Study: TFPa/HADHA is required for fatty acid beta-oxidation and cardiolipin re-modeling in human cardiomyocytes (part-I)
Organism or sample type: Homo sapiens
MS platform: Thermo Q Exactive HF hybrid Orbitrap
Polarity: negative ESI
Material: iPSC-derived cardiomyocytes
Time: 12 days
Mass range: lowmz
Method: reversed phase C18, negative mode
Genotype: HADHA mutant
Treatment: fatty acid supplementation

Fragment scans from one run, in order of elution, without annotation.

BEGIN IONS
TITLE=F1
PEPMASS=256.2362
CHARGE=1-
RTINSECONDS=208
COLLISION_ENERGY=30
256.2364 100
184.0435 7
131.9292 1
END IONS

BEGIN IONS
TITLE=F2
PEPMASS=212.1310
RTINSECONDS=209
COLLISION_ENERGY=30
148.1122 100
146.0965 46
141.0003 30
92.0493 29
136.0427 19
156.0115 19
134.0272 6
END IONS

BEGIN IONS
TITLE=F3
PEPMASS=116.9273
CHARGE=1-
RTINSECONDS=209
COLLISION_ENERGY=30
116.9271 100
99.9246 23
90.0083 3
END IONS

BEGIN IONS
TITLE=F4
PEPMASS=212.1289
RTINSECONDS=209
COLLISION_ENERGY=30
148.1121 100
146.0965 42
92.0492 28
141.0004 25
136.0427 22
156.0114 19
END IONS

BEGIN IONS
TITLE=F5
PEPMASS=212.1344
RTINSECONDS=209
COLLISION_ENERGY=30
148.1122 100
146.0965 49
141.0005 29
92.0493 29
156.0116 24
136.0426 23
212.1362 8
134.0269 6
END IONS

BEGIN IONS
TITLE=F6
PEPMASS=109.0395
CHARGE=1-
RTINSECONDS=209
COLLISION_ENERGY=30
109.0395 100
82.0286 27
100.5170 10
END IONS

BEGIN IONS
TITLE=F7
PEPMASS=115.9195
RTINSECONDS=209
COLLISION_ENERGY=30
115.9195 100
89.0134 64
99.9245 31
END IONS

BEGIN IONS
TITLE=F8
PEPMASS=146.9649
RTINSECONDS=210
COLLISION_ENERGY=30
129.0160 100
102.8940 88
END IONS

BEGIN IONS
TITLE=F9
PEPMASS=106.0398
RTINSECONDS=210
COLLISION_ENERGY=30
106.0399 100
95.7546 3
74.8095 3
END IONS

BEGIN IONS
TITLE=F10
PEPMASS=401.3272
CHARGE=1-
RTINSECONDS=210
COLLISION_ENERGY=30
217.9486 100
255.9419 52
141.1115 48
217.9677 45
304.2523 45
251.0237 43
END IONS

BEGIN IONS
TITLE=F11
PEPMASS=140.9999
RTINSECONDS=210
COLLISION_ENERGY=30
117.7381 100
END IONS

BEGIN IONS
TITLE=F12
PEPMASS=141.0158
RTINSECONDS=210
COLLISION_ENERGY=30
141.0197 100
84.2802 19
132.2115 18
100.7902 18
END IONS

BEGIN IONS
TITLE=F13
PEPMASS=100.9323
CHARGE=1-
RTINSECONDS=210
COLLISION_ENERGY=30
100.9323 100
72.0870 1
END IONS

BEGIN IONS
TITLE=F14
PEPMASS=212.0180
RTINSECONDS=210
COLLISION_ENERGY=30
148.1121 100
146.0965 44
92.0493 28
141.0004 26
136.0425 21
156.0115 17
134.0269 5
END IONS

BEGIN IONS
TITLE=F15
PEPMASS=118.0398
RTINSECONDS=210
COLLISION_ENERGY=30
118.0401 100
91.0289 47
100.9250 41
END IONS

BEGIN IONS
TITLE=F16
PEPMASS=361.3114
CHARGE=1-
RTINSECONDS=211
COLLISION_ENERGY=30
361.3117 100
215.6745 5
215.6505 3
304.2531 2
141.4162 2
84.2327 2
92.8896 2
END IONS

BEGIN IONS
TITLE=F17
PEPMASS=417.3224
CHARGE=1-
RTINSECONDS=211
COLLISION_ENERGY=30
304.2483 100
197.3060 55
100.3448 55
135.7756 52
125.7174 49
92.7130 48
119.1207 46
168.7092 46
160.2571 46
91.5189 46
END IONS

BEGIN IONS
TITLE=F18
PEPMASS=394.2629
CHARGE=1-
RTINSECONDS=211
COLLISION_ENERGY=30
304.2521 100
160.1523 54
195.1028 54
77.9868 53
END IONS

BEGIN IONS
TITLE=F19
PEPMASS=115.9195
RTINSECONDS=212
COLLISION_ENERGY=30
115.9195 100
89.0133 57
99.9249 16
END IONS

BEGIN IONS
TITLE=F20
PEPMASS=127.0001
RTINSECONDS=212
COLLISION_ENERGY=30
100.1670 100
106.4883 100
76.0883 91
END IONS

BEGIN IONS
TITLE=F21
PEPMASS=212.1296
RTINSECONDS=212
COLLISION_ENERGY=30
148.1122 100
146.0965 45
141.0005 30
92.0493 27
136.0425 20
156.0115 18
END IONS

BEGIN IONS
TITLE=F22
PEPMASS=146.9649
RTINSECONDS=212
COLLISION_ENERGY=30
94.1028 100
76.4773 92
END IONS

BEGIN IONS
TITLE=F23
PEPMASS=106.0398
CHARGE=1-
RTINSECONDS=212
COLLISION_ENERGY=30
106.0398 100
81.0731 3
88.3329 3
END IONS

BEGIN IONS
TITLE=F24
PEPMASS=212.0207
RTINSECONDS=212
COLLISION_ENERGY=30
148.1121 100
146.0965 45
141.0002 31
92.0493 30
156.0115 21
136.0426 21
134.0270 6
END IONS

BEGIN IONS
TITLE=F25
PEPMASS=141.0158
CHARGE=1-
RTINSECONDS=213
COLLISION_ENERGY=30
141.0197 100
90.9852 43
90.6914 43
END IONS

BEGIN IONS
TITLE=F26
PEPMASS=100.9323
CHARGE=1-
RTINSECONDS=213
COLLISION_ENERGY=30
100.9324 100
93.1141 1
78.9817 1
80.8862 1
END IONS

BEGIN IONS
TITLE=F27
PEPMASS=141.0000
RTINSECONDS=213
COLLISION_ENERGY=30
78.1323 100
138.8902 99
END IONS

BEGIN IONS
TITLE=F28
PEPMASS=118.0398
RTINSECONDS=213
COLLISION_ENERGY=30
118.0400 100
100.9249 46
91.0289 45
109.1286 10
END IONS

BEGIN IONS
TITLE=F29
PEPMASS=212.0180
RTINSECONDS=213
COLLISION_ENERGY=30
148.1122 100
146.0965 44
141.0003 29
92.0493 27
136.0426 21
156.0116 21
134.0267 7
END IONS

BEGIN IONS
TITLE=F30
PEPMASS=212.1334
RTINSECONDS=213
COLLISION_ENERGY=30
148.1122 100
146.0965 50
141.0003 33
92.0492 30
156.0116 22
136.0427 22
END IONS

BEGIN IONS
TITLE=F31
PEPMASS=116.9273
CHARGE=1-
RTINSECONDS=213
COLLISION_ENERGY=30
116.9271 100
99.9246 23
90.0081 1
END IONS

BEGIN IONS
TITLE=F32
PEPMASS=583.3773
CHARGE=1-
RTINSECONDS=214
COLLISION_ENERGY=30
304.2430 100
405.7330 71
163.8163 67
313.8346 65
447.8256 65
END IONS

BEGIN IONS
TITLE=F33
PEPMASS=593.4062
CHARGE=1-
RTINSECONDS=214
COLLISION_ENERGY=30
563.4941 100
197.9387 96
336.6951 91
125.9922 86
86.0336 84
END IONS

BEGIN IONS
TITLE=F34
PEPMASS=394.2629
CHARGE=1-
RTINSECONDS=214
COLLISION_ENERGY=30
213.0932 100
123.9977 57
213.0693 18
304.2531 13
125.0020 10
213.0223 10
192.1382 10
120.8549 9
END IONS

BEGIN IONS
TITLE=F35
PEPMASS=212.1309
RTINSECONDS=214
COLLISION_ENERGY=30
148.1121 100
146.0965 50
92.0492 34
141.0004 30
136.0426 24
156.0114 22
END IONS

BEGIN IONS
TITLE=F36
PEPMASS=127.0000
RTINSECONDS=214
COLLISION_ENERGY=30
95.1997 100
95.6376 95
100.9862 94
81.1472 92
92.2954 91
76.7351 88
END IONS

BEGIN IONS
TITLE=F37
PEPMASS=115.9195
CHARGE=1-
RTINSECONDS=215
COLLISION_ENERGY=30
115.9195 100
89.0134 38
99.9244 12
END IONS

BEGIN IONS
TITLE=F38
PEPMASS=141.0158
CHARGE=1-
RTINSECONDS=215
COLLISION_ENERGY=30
104.7711 100
98.2708 94
END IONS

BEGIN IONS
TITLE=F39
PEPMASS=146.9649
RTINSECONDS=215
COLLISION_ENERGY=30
71.2334 100
107.3249 98
86.3448 91
END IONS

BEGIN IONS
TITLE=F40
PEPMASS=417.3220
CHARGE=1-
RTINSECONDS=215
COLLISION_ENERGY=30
220.6854 100
82.9804 80
121.2152 71
END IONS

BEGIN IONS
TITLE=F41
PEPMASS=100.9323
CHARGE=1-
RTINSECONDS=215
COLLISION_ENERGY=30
100.9323 100
99.9246 71
END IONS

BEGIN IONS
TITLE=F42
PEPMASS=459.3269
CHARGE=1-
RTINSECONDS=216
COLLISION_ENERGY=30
459.3272 100
403.2667 1
328.7768 1
109.0960 1
END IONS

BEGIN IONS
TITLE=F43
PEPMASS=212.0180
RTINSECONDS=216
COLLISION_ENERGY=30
148.1122 100
146.0965 47
141.0004 28
92.0493 28
136.0426 19
156.0116 19
134.0269 6
END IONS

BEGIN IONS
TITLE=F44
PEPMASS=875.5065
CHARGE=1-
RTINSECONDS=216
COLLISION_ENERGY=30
279.2330 100
793.5042 79
303.2330 77
152.9947 7
259.2437 3
END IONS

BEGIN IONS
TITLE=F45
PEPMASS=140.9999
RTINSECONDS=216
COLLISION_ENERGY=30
74.5154 100
134.7296 86
END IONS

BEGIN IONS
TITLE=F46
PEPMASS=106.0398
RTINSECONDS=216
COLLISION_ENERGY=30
106.0399 100
70.6188 3
END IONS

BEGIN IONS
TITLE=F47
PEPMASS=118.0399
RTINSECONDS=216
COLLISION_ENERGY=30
118.0397 100
91.0288 47
100.9246 39
END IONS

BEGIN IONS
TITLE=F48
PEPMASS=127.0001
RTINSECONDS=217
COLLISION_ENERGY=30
112.6057 100
125.0756 96
END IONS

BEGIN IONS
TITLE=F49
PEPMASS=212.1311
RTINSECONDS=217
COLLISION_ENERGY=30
148.1122 100
146.0965 44
141.0005 31
92.0494 27
136.0427 22
156.0116 20
134.0273 5
END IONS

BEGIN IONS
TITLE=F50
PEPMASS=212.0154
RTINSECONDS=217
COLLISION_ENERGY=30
148.1121 100
146.0964 43
141.0005 28
92.0493 25
136.0427 21
156.0114 19
212.0122 7
134.0273 6
END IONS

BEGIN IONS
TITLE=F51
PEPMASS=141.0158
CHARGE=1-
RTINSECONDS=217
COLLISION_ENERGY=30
85.6766 100
126.0179 96
77.7655 94
END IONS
